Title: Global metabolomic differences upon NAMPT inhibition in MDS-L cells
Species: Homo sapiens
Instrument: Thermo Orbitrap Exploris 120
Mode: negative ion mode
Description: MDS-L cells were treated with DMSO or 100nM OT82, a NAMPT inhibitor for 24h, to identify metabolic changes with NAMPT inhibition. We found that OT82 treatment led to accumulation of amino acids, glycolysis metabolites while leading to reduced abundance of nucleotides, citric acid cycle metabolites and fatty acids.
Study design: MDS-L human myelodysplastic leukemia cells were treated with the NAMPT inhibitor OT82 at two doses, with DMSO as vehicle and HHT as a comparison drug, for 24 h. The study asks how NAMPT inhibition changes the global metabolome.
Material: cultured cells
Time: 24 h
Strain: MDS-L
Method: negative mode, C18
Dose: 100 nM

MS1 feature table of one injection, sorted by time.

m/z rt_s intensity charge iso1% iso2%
229.108 128 4.5e4 - - -
249.150 129 2.1e5 - - -
227.202 129 1.3e5 - - -
325.079 129 1.3e5 - - -
251.060 129 1.1e5 - - -
768.531 129 1.0e5 - - -
253.181 129 8.1e4 - - -
468.234 129 5.6e4 - - -
389.182 129 4.8e4 - - -
285.207 129 2.6e5 - - -
219.103 129 1.4e5 - - -
416.022 129 1.4e5 - - -
183.139 129 8.4e4 - - -
227.129 129 7.8e4 - - -
257.139 129 7.7e4 - - -
187.061 129 7.2e4 - - -
521.397 129 6.6e4 - - -
213.077 129 5.5e4 - - -
312.823 129 4.8e4 - - -
371.244 129 2.0e5 - - -
448.175 129 1.7e5 - - -
489.213 129 1.6e5 - - -
287.114 129 7.3e4 - - -
122.025 129 6.4e4 - - -
463.328 130 3.5e5 1 31 -
239.126 130 2.6e5 - - -
417.268 130 2.5e5 1 33 -
343.267 130 1.8e5 - - -
447.170 130 1.4e5 - - -
489.147 130 1.3e5 - - -
342.173 130 1.2e5 - - -
826.597 130 7.7e4 - - -
387.239 130 7.1e4 - - -
237.150 130 6.9e4 - - -
495.317 130 5.3e4 - - -
343.212 130 5.2e4 - - -
229.144 130 5.0e4 - - -
135.895 130 3.8e5 - - -
132.900 130 1.7e5 - - -
225.111 130 1.5e5 - - -
794.548 130 1.4e5 - - -
616.462 130 1.2e5 - - -
104.954 130 5.2e4 - - -
221.067 130 5.1e4 - - -
298.156 130 5.1e4 - - -
241.181 130 3.3e5 - - -
479.118 130 2.1e5 - - -
243.160 130 2.0e5 - - -
311.117 130 1.9e5 - - -
403.252 130 1.8e5 - - -
307.200 130 1.7e5 - - -
375.257 130 1.5e5 - - -
343.231 130 1.3e5 - - -
565.396 130 1.0e5 - - -
358.250 130 9.0e4 - - -
476.192 130 7.6e4 - - -
345.283 130 7.4e4 - - -
359.120 130 7.0e4 - - -
585.528 130 6.9e4 - - -
397.226 130 6.6e4 - - -
289.129 130 6.3e4 - - -
403.138 130 5.9e4 - - -
409.270 130 4.9e4 - - -
371.138 130 3.9e5 - - -
404.292 130 1.9e5 - - -
421.263 130 1.8e5 - - -
136.863 130 1.2e5 - - -
452.294 130 9.9e4 - - -
506.137 130 9.2e4 - - -
864.571 130 8.8e4 - - -
802.597 130 6.3e4 - - -
221.082 130 5.7e4 - - -
99.926 130 5.5e4 - - -
117.020 130 4.4e4 - - -
366.168 131 3.9e5 - - -
443.196 131 3.7e5 1 22 -
357.123 131 3.5e5 - - -
403.325 131 3.2e5 - - -
167.144 131 1.6e5 - - -
455.267 131 1.6e5 - - -
721.501 131 1.4e5 - - -
137.892 131 1.4e5 - - -
503.163 131 1.3e5 - - -
497.168 131 1.2e5 - - -
128.960 131 1.1e5 - - -
883.534 131 1.1e5 - - -
472.257 131 1.0e5 - - -
219.088 131 8.8e4 - - -
641.091 131 8.7e4 - - -
392.292 131 8.4e4 - - -
239.165 131 6.5e4 - - -
236.096 131 5.4e4 - - -
330.292 131 5.3e4 - - -
352.202 131 3.5e5 - - -
368.219 131 1.5e5 - - -
146.908 131 1.2e5 - - -
399.252 131 7.8e4 - - -
391.270 131 6.3e4 - - -
217.123 131 5.6e4 - - -
367.161 131 3.9e5 - - -
